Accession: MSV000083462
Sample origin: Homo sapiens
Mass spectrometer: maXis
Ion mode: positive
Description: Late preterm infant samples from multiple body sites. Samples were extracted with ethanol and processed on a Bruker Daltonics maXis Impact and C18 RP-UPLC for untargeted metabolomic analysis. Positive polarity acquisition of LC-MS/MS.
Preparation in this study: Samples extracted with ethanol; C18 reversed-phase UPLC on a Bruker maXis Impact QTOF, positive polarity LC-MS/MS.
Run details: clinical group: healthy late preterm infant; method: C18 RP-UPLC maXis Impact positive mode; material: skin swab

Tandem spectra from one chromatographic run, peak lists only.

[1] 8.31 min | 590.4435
strong (>30%): 108.0876 117.0919 143.0365 157.1250 175.1386 180.9931 227.0963 379.2177 397.2280 533.2658 587.4195
medium (5-30%): 115.0781 171.0343 189.0396 233.0998 245.1095 380.2242 588.4443

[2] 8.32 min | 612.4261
strong (>30%): 612.4263
weak (<5%): 117.0935 155.0716 167.0715 179.0701 180.9966 269.1458 283.2705 313.2099 315.1076 389.1777 389.2597 505.3469 609.3469 609.4153 609.9137 610.3481 610.4103

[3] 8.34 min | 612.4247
strong (>30%): 612.4274
weak (<5%): 99.0114 117.0907 179.0728 209.0590 259.0381 269.1441 283.2725 389.2589 417.2426 505.3486 561.2614 563.3904 609.3423 609.4149 609.9151 610.3618 610.4180

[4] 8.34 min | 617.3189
strong (>30%): 540.0153 617.3178
medium (5-30%): 259.0408 269.1418 315.1045 331.1027 331.9612 389.1804 393.9794 415.9799 455.9942 476.0039 478.0003 543.2467 558.0314 561.2543 613.9327 614.4381

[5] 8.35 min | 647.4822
strong (>30%): 337.1132 647.4837
medium (5-30%): 338.1143
weak (<5%): 281.1408 644.4176 644.4899 645.3494 645.4524

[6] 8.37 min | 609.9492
strong (>30%): 117.0941 180.9935 606.4103 606.9031 607.4260
medium (5-30%): 175.1381 283.2737 293.2176 313.2070 331.2174 365.2164 389.2567 390.2681 417.2432 447.3000 606.4783 608.4295

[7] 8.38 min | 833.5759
strong (>30%): 833.5765
weak (<5%): 133.0912 309.2855 310.2918 337.1214 365.1420 366.1471 829.5459 830.5161 830.5749 831.4823 831.5449

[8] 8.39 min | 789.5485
strong (>30%): 789.5480
weak (<5%): 89.0601 133.0864 309.2896 310.2922 337.1117 365.1444 445.2429 475.3282 551.3282 713.4211 786.5259 787.4608 787.5698

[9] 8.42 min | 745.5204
strong (>30%): 745.5222
weak (<5%): 133.0877 309.2886 310.2907 311.2960 742.4386 742.4944 743.5026

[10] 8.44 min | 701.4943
strong (>30%): 701.4938
weak (<5%): 309.2841 310.2878 311.2945 365.1450 625.3726 699.1369 699.3936 699.4744

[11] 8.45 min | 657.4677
strong (>30%): 657.4684
weak (<5%): 309.2855 310.2919 311.2898 655.4373

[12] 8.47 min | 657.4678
strong (>30%): 657.4667
weak (<5%): 309.2856 654.4704 655.4309
